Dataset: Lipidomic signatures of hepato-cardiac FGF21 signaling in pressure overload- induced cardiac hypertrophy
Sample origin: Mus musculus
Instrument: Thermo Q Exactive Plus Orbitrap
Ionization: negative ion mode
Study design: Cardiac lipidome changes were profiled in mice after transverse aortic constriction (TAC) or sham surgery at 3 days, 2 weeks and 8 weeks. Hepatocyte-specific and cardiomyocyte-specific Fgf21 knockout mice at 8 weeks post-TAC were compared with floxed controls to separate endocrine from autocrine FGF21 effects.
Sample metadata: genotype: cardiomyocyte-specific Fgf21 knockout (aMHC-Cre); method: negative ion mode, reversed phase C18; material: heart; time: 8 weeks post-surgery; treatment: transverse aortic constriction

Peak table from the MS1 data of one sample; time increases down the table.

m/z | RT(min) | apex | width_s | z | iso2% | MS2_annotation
180.8584 | 0.51 | 2.8e6 | 6 | - | - |
178.8577 | 0.51 | 1.9e6 | 6 | - | - |
177.8589 | 0.51 | 1.9e6 | 6 | - | - |
174.8598 | 0.51 | 1.8e6 | 6 | - | - |
212.8486 | 0.51 | 1.7e6 | 6 | - | - |
234.8195 | 0.51 | 1.5e6 | 8 | - | - |
182.8604 | 0.51 | 1.2e6 | 6 | - | - |
209.8490 | 0.51 | 1.1e6 | 6 | - | - |
179.8590 | 0.51 | 1.1e6 | 6 | - | - |
182.8555 | 0.51 | 1.0e6 | 6 | - | - |
206.8500 | 0.51 | 9.7e5 | 6 | - | - |
176.8582 | 0.51 | 9.1e5 | 6 | - | - |
179.8560 | 0.51 | 6.6e5 | 6 | - | - |
211.8492 | 0.51 | 6.6e5 | 8 | - | - |
214.8506 | 0.51 | 6.5e5 | 6 | - | - |
208.8482 | 0.51 | 6.3e5 | 6 | - | - |
180.8551 | 0.51 | 6.3e5 | 6 | - | - |
214.8457 | 0.51 | 6.2e5 | 6 | - | - |
150.8882 | 0.51 | 5.6e5 | 19 | - | - |
158.9744 | 0.58 | 3.7e6 | 8 | 1 | 2 |
161.8844 | 0.58 | 6.0e5 | 6 | - | - |
198.9409 | 0.58 | 4.7e5 | 10 | - | - |
162.8922 | 0.59 | 1.8e6 | 22 | - | - |
160.8914 | 0.59 | 1.2e6 | 24 | - | - |
190.8873 | 0.59 | 1.2e6 | 23 | - | - |
159.8926 | 0.59 | 1.2e6 | 22 | - | - |
156.8936 | 0.59 | 1.1e6 | 23 | - | - |
188.8866 | 0.59 | 8.1e5 | 24 | - | - |
187.8877 | 0.59 | 7.9e5 | 23 | - | - |
164.8942 | 0.59 | 7.6e5 | 15 | - | - |
184.8887 | 0.59 | 7.2e5 | 26 | - | - |
158.8919 | 0.59 | 7.2e5 | 15 | - | - |
161.8928 | 0.59 | 7.1e5 | 22 | - | - |
189.8879 | 0.59 | 4.8e5 | 26 | - | - |
186.8870 | 0.59 | 4.4e5 | 16 | - | - |
159.8836 | 0.59 | 4.2e5 | 6 | - | - |
158.9767 | 0.65 | 3.3e6 | 9 | 1 | 15 |
242.9056 | 0.65 | 1.6e6 | 21 | - | - |
649.1256 | 0.65 | 8.7e5 | 4 | 1 | - |
161.8843 | 0.65 | 6.2e5 | 11 | - | - |
159.9780 | 0.65 | 5.3e5 | 12 | 1 | - |
200.8580 | 0.68 | 3.3e6 | 37 | - | - |
246.8236 | 0.68 | 1.1e6 | 37 | - | - |
199.8501 | 0.68 | 9.1e5 | 11 | - | - |
201.8581 | 0.68 | 7.7e5 | 37 | 1 | - |
244.8228 | 0.68 | 6.8e5 | 37 | - | - |
240.8249 | 0.68 | 6.0e5 | 37 | - | - |
245.8242 | 0.68 | 4.6e5 | 21 | - | - |
243.8240 | 0.70 | 7.1e5 | 37 | - | - |
258.9007 | 0.71 | 4.8e5 | 21 | - | - |
309.1709 | 0.74 | 1.3e6 | 4 | - | - |
265.1480 | 0.74 | 1.2e6 | 5 | 1 | - |
393.1016 | 0.74 | 9.2e5 | 4 | - | - |
409.0961 | 0.74 | 9.2e5 | 4 | - | - |
293.1759 | 0.76 | 6.1e7 | 4 | 1 | - |
236.1050 | 0.76 | 1.5e7 | 5 | 1 | - |
221.1540 | 0.76 | 8.2e6 | 5 | 1 | - |
158.9742 | 0.76 | 5.4e6 | 5 | - | - |
297.1527 | 0.76 | 3.8e6 | 5 | 1 | - |
239.1285 | 0.76 | 2.7e6 | 5 | 1 | - |
195.1380 | 0.76 | 2.3e6 | 5 | - | - |
220.1463 | 0.76 | 1.1e6 | 5 | - | - |
204.9395 | 0.76 | 7.1e5 | 8 | - | - |
159.9743 | 0.76 | 6.2e5 | 6 | - | - |
431.1842 | 0.76 | 5.1e5 | 5 | - | - |
202.9387 | 0.78 | 4.2e5 | 8 | - | - |
336.8562 | 0.80 | 5.5e5 | 37 | - | - |
311.1689 | 0.81 | 3.9e6 | 7 | 1 | 4 | C17H27O3S-
311.1639 | 0.81 | 4.9e5 | 6 | 1 | 32 |
161.8844 | 0.85 | 4.8e5 | 5 | - | - |
964.7957 | 0.85 | 4.6e5 | 4 | 1 | 87 |
199.8502 | 0.88 | 8.4e5 | 7 | - | - |
295.2281 | 0.88 | 5.1e5 | 5 | 1 | - |
158.8919 | 0.88 | 4.3e5 | 13 | - | - |
612.3310 | 0.91 | 8.6e6 | 5 | 1 | 7 | LPC 22:6, C30H50NO7P [M+HCOO]-
325.1847 | 0.91 | 3.1e6 | 6 | 1 | 4 |
508.2680 | 0.93 | 9.8e6 | 6 | 1 | 4 |
524.2783 | 0.96 | 7.3e6 | 4 | 1 | 4 | LPE 22:6, C27H44NO7P [M-H]-
588.3312 | 0.96 | 3.5e6 | 4 | 1 | 5 | LPC 20:4, C28H50NO7P [M+HCOO]-
564.3310 | 0.99 | 1.0e7 | 7 | 1 | 5 | LPC 18:2, C26H50NO7P [M+HCOO]-
552.2737 | 0.99 | 1.1e6 | 4 | 1 | - |
500.2787 | 1.00 | 1.1e6 | 4 | 1 | - |
339.2003 | 1.01 | 2.1e6 | 7 | 1 | 4 |
243.8991 | 1.04 | 7.1e5 | 15 | - | - |
476.2785 | 1.04 | 6.9e5 | 5 | 1 | - | LPE 18:2, C23H44NO7P [M-H]-
199.8502 | 1.05 | 7.5e5 | 15 | - | - |
279.2331 | 1.05 | 6.3e5 | 4 | 1 | - |
244.8970 | 1.07 | 5.5e5 | 26 | - | - |
184.8887 | 1.10 | 4.4e5 | 16 | - | - |
464.2779 | 1.15 | 2.8e7 | 4 | 1 | 3 |
540.3305 | 1.21 | 6.4e7 | 4 | 1 | 4 |
480.3096 | 1.21 | 1.8e6 | 4 | 1 | 3 |
473.2826 | 1.21 | 1.2e6 | 4 | 1 | - | C28H42O4P-
1035.6641 | 1.21 | 1.1e6 | 4 | 1 | 22 |
255.2328 | 1.23 | 4.4e5 | 5 | 1 | - |
859.5880 | 1.23 | 4.4e5 | 6 | 1 | 27 |
654.3085 | 1.23 | 4.4e5 | 5 | 1 | - |
452.2787 | 1.28 | 2.7e6 | 4 | 1 | 3 | LPE 16:0, C21H44NO7P [M-H]-
188.8866 | 1.28 | 4.5e5 | 25 | - | - |
566.3466 | 1.29 | 4.5e6 | 9 | 1 | 4 |
478.2942 | 1.34 | 5.8e5 | 4 | 1 | - | LPE 18:1, C23H46NO7P [M-H]-
199.8502 | 1.39 | 7.9e5 | 12 | - | - |
244.8229 | 1.41 | 6.2e5 | 25 | - | - |
554.3468 | 1.43 | 2.8e6 | 5 | 1 | 4 |
240.8250 | 1.45 | 5.5e5 | 25 | - | - |
436.2838 | 1.47 | 1.4e6 | 5 | 1 | - |
336.8563 | 1.48 | 5.1e5 | 25 | - | - |
201.8581 | 1.49 | 6.1e5 | 26 | - | - |
246.8237 | 1.51 | 9.4e5 | 25 | - | - |
462.2996 | 1.52 | 6.8e5 | 4 | 1 | 4 |
243.8240 | 1.52 | 6.3e5 | 25 | - | - |
244.8970 | 1.53 | 7.6e5 | 25 | - | - |
199.8502 | 1.56 | 8.3e5 | 15 | - | - |
243.8992 | 1.63 | 8.9e5 | 26 | 1 | 40 |
568.3620 | 1.71 | 5.0e7 | 6 | 1 | 5 |
508.3409 | 1.71 | 1.2e6 | 6 | 1 | 3 | C25H51NO7P-
1091.7265 | 1.71 | 8.5e5 | 4 | 1 | 18 |
188.8866 | 1.73 | 4.4e5 | 7 | - | - |
480.3098 | 1.80 | 4.7e6 | 5 | 1 | 3 |
188.8866 | 1.86 | 4.2e5 | 10 | - | - |
199.8502 | 1.93 | 1.1e6 | 31 | - | - |
582.3783 | 2.05 | 9.1e5 | 6 | 1 | 6 | LPC 19:0, C27H56NO7P [M+HCOO]-
464.3148 | 2.08 | 1.1e6 | 5 | 1 | - |
379.1590 | 2.11 | 4.7e5 | 4 | - | - |
188.8866 | 2.18 | 4.4e5 | 26 | - | - |
465.3045 | 2.46 | 8.0e5 | 5 | 1 | 4 |
596.3938 | 2.46 | 5.5e5 | 7 | 1 | 7 | LPC 20:0, C28H58NO7P [M+HCOO]-
188.8866 | 2.47 | 4.8e5 | 43 | - | - |
441.2036 | 2.63 | 5.8e5 | 5 | 1 | - |
358.1778 | 2.68 | 5.6e5 | 4 | - | - |
355.1589 | 2.70 | 5.0e5 | 4 | 1 | - |
161.8844 | 2.77 | 4.3e5 | 94 | - | - |
200.8580 | 2.80 | 6.3e6 | 8 | - | - |
158.9742 | 2.80 | 4.3e6 | 7 | 1 | 4 |
242.9057 | 2.80 | 3.8e6 | 7 | 1 | 6 |
535.1812 | 2.80 | 3.2e6 | 5 | 1 | 38 |
473.2213 | 2.80 | 2.6e6 | 5 | 1 | - |
532.1820 | 2.80 | 2.2e6 | 5 | - | - |
533.1803 | 2.80 | 2.2e6 | 5 | - | - |
457.2268 | 2.80 | 2.0e6 | 5 | - | - |
529.1826 | 2.80 | 2.0e6 | 5 | 1 | 57 |
199.8502 | 2.80 | 1.6e6 | 13 | - | - |
534.1823 | 2.80 | 1.5e6 | 5 | - | - |
325.1848 | 2.80 | 1.4e6 | 34 | 1 | - | C18H29O3S-
201.8581 | 2.80 | 1.4e6 | 7 | 1 | 2 |
258.9008 | 2.80 | 9.6e5 | 7 | - | - |
150.8883 | 2.80 | 8.6e5 | 5 | - | - |
243.9057 | 2.80 | 8.3e5 | 7 | 1 | - |
198.8635 | 2.80 | 6.1e5 | 8 | - | - |
216.8531 | 2.80 | 6.0e5 | 8 | - | - |
159.9744 | 2.80 | 5.1e5 | 7 | - | - |
381.1744 | 2.80 | 5.0e5 | 4 | - | - |
204.9396 | 2.80 | 4.5e5 | 32 | - | - |
160.8915 | 2.83 | 6.5e5 | 162 | - | - |
199.8502 | 3.02 | 6.9e5 | 5 | - | - |
839.4878 | 3.11 | 4.6e5 | 4 | 1 | 16 | C48H72O10P-
188.8866 | 3.13 | 4.2e5 | 40 | - | - |
325.1848 | 3.19 | 1.1e6 | 106 | - | - | C18H29O3S-
199.8502 | 3.22 | 7.4e5 | 12 | - | - |
217.8776 | 3.23 | 5.1e5 | 78 | - | - |
244.8970 | 3.29 | 2.6e6 | 105 | - | - |
198.9034 | 3.29 | 9.6e5 | 103 | - | - |
199.8502 | 3.33 | 6.9e5 | 5 | - | - |
865.5034 | 3.38 | 5.5e6 | 4 | 1 | 17 |
407.2483 | 3.46 | 3.1e6 | 4 | 1 | 7 |
841.5035 | 3.54 | 1.4e6 | 4 | 1 | 16 | PG 42:10, C48H75O10P [M-H]-
204.9395 | 3.55 | 4.3e5 | 28 | - | - |
243.8992 | 3.56 | 3.3e6 | 105 | - | - |
245.8946 | 3.56 | 1.3e6 | 103 | - | - |
867.5194 | 3.59 | 9.0e5 | 5 | 1 | 18 | PG 44:11, C50H77O10P [M-H]-
246.8236 | 3.63 | 1.1e6 | 125 | - | - |
199.8502 | 3.63 | 9.5e5 | 10 | - | - |
383.1903 | 3.63 | 5.0e5 | 4 | 1 | - |
817.5037 | 3.65 | 6.9e6 | 5 | 1 | 14 | PG 40:8, C46H75O10P [M-H]-
199.8502 | 3.67 | 8.6e5 | 20 | - | - |
217.8776 | 3.74 | 4.7e5 | 4 | - | - |
242.8234 | 3.75 | 4.7e5 | 112 | - | - |
188.8866 | 3.75 | 4.5e5 | 12 | - | - |
793.5035 | 3.84 | 9.8e5 | 5 | 1 | 14 | PG 38:6, C44H75O10P [M-H]-
867.5192 | 3.86 | 5.2e5 | 4 | 1 | 17 | C50H77O10P [M-H]-
819.5194 | 3.90 | 5.3e5 | 5 | 1 | 15 |
161.8844 | 3.94 | 4.6e5 | 51 | - | - |
334.8556 | 3.94 | 4.3e5 | 115 | - | - |
769.5034 | 3.96 | 3.3e6 | 5 | 1 | 13 |
199.8502 | 4.00 | 8.3e5 | 9 | - | - |
245.8242 | 4.00 | 4.4e5 | 123 | - | - |
217.8776 | 4.10 | 4.4e5 | 52 | - | - |
243.8240 | 4.12 | 8.2e5 | 125 | - | - |
156.8936 | 4.12 | 6.3e5 | 61 | - | - |
188.8866 | 4.15 | 4.6e5 | 16 | - | - |
244.8229 | 4.18 | 7.9e5 | 123 | - | - |
872.5459 | 4.20 | 2.0e6 | 7 | 1 | 15 | PC 40:9, C48H78NO8P [M+HCOO]-
162.8922 | 4.22 | 9.4e5 | 47 | - | - |
248.8256 | 4.25 | 4.4e5 | 112 | - | - |
857.5196 | 4.27 | 7.4e5 | 5 | 1 | 15 | PI 36:4, C45H79O13P [M-H]-
199.8502 | 4.28 | 8.3e5 | 11 | - | - |
240.8250 | 4.29 | 6.9e5 | 116 | - | - |
336.8563 | 4.29 | 6.8e5 | 122 | - | - |
819.5193 | 4.30 | 1.7e6 | 6 | 1 | 13 |
188.8866 | 4.33 | 5.0e5 | 24 | - | - |
